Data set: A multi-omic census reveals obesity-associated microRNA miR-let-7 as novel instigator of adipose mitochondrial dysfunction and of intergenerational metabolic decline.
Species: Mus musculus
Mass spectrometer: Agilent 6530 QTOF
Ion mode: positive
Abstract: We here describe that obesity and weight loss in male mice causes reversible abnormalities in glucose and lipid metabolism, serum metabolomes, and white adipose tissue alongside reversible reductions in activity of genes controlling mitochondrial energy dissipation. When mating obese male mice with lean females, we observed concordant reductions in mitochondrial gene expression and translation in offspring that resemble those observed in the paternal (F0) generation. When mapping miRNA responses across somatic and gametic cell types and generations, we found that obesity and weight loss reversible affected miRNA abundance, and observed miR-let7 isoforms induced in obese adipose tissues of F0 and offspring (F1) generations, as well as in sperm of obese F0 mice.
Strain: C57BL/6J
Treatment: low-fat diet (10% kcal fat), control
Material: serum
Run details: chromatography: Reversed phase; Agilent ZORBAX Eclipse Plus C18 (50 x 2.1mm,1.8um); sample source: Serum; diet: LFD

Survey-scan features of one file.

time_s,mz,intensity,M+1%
225,302.121,1.8e4,13
225,384.115,9.7e3,23
226,217.106,3.6e5,9
226,195.123,2.3e5,8
226,212.150,2.6e4,10
227,233.080,1.2e4,-
227,220.118,2.8e4,11
227,242.100,4.5e3,-
227,226.129,1.4e4,11
228,231.085,1.1e5,10
228,209.102,6.6e4,8
228,483.144,8.3e3,21
228,461.161,6.9e3,24
228,247.058,4.8e3,-
228,178.054,6.3e3,10
228,363.142,6.4e4,14
228,385.123,2.6e4,15
228,253.067,1.7e4,-
228,407.108,5.3e3,-
229,520.275,5.7e4,60
230,232.155,9.9e4,13
230,277.126,4.2e3,-
231,248.096,6.4e3,-
232,368.094,5.6e3,-
233,232.155,3.5e5,12
233,254.137,5.7e3,14
235,100.076,8.2e4,8
236,407.168,6.6e4,14
236,429.150,3.3e4,16
236,521.223,1.7e4,56
236,451.132,6.7e3,19
236,140.068,4.5e3,-
236,445.120,4.2e3,-
237,346.147,1.1e4,15
237,275.110,9.0e3,13
237,324.165,4.3e3,-
237,618.309,2.4e4,29
237,367.150,1.8e4,20
237,187.087,1.1e4,-
238,304.175,7.4e3,21
239,261.132,3.9e5,11
239,239.150,2.9e5,11
239,256.176,1.3e5,11
239,277.105,2.4e4,15
240,245.100,7.0e3,14
240,115.076,4.7e3,-
241,275.111,2.1e5,11
241,253.129,6.2e4,12
241,270.155,5.4e4,12
241,549.213,6.8e3,22
241,527.592,5.3e3,-
241,291.084,2.5e4,11
241,297.093,1.2e4,-
241,653.634,4.4e3,106
241,457.218,1.3e4,25
242,205.098,1.8e6,13
242,188.071,6.4e5,12
242,409.187,4.5e4,24
242,451.194,4.5e4,17
242,146.060,3.1e4,9
242,159.092,2.5e4,14
242,132.081,1.8e4,-
242,227.080,1.7e4,-
242,144.080,1.6e4,14
242,143.072,1.3e4,-
242,243.054,1.2e4,-
242,130.065,1.0e4,18
242,118.068,9.8e3,-
242,495.157,8.5e3,-
242,170.060,6.2e3,-
242,667.196,5.7e3,38
242,979.944,5.0e3,109
242,142.065,4.7e3,-
242,117.060,4.7e3,-
242,473.176,7.1e4,18
242,489.150,8.5e3,22
242,925.880,6.5e3,91
243,599.616,1.6e5,93
243,898.921,1.5e5,94
243,909.909,1.0e4,100
243,289.090,6.6e3,-
243,617.590,4.5e3,88
244,457.758,5.5e3,47
244,565.933,8.9e3,96
244,848.394,5.3e3,78
245,261.144,7.0e4,13
245,390.174,5.2e3,24
245,344.213,4.7e3,-
246,143.105,4.3e3,-
246,849.345,2.2e4,91
246,889.322,1.5e4,89
246,900.314,9.6e3,82
246,367.150,1.4e4,-
247,495.220,4.4e4,20
247,517.202,3.4e4,20
247,300.202,2.4e5,14
247,283.176,1.2e5,13
247,318.168,7.8e3,59
247,476.750,5.6e3,43
247,305.158,2.2e5,13
247,321.131,1.7e4,13
248,196.097,4.8e3,-
249,319.137,1.7e5,12
249,314.182,1.2e5,14
249,297.155,4.0e4,16
249,320.140,2.3e4,-
249,335.110,1.5e4,15
249,341.119,1.3e4,13
250,559.293,1.0e4,-
250,289.126,8.6e3,16
250,466.245,7.8e3,43
250,559.094,6.4e3,-
250,698.863,6.0e3,44
250,407.160,4.7e3,-
250,559.492,8.5e3,-
250,559.692,4.9e3,-
250,699.115,4.7e3,-
251,143.036,5.6e3,-
251,539.246,4.2e4,22
251,561.228,3.9e4,21
251,556.273,1.6e4,24
251,158.081,1.1e4,11
252,295.130,2.4e4,18
253,232.095,1.3e4,-
253,344.229,2.2e5,14
253,349.184,9.3e4,17
253,327.202,3.7e4,-
253,210.113,1.2e4,-
253,901.895,1.2e4,86
253,365.158,1.1e4,17
253,192.069,4.4e3,-
254,318.197,1.7e4,-
254,246.171,1.9e4,13
254,712.831,8.0e3,74
254,565.557,5.4e3,78
255,820.870,3.1e5,86
255,831.859,2.5e4,91
255,547.582,1.4e4,85
255,476.271,1.1e4,25
255,771.294,4.0e4,74
255,605.255,2.4e4,25
255,583.273,1.5e4,23
255,600.299,1.3e4,29
255,838.230,6.3e3,80
255,811.272,4.6e3,44
256,729.370,9.9e3,70
256,782.286,5.7e3,85
256,634.340,4.7e3,29
256,358.208,9.3e4,15
256,363.163,8.1e4,15
256,341.181,1.2e4,19
256,379.139,8.4e3,-
256,823.259,5.2e3,69
256,160.097,1.3e4,-
256,333.153,6.1e3,-
257,246.170,2.5e4,14
257,770.346,1.7e4,75
257,317.121,5.9e3,-
257,328.197,5.8e3,22
257,130.159,1.8e4,10
257,276.127,1.4e4,18
257,577.764,1.0e4,64
258,217.098,2.0e4,-
258,388.255,1.1e5,18
258,393.210,3.6e4,20
258,649.280,1.4e4,28
258,644.325,1.2e4,28
258,627.297,1.2e4,32
258,371.228,1.2e4,-
258,409.183,5.9e3,-
259,652.796,5.8e3,72
260,270.190,9.4e3,16
260,275.146,7.3e3,-
260,253.165,5.5e3,-
261,334.140,8.7e3,-
261,402.234,7.2e4,17
261,407.189,4.1e4,18
261,260.090,2.4e4,17
261,220.097,1.7e4,13
261,497.189,9.5e3,33
261,429.171,9.5e3,18
261,423.163,6.4e3,-
261,385.207,6.3e3,-
262,347.158,7.3e3,27
262,688.350,6.9e3,34
262,693.307,6.6e3,27
262,336.168,5.1e3,24
262,193.142,4.7e3,-
262,671.324,4.6e3,31
262,372.223,6.7e3,19
263,166.086,1.0e4,12
263,432.281,5.4e4,20
263,160.097,1.8e4,10
263,437.235,1.7e4,19
263,308.033,1.6e4,-
263,330.015,8.6e3,6
263,76.040,7.2e3,-
263,415.253,4.2e3,-
263,361.147,5.6e3,-
264,160.132,1.5e4,10
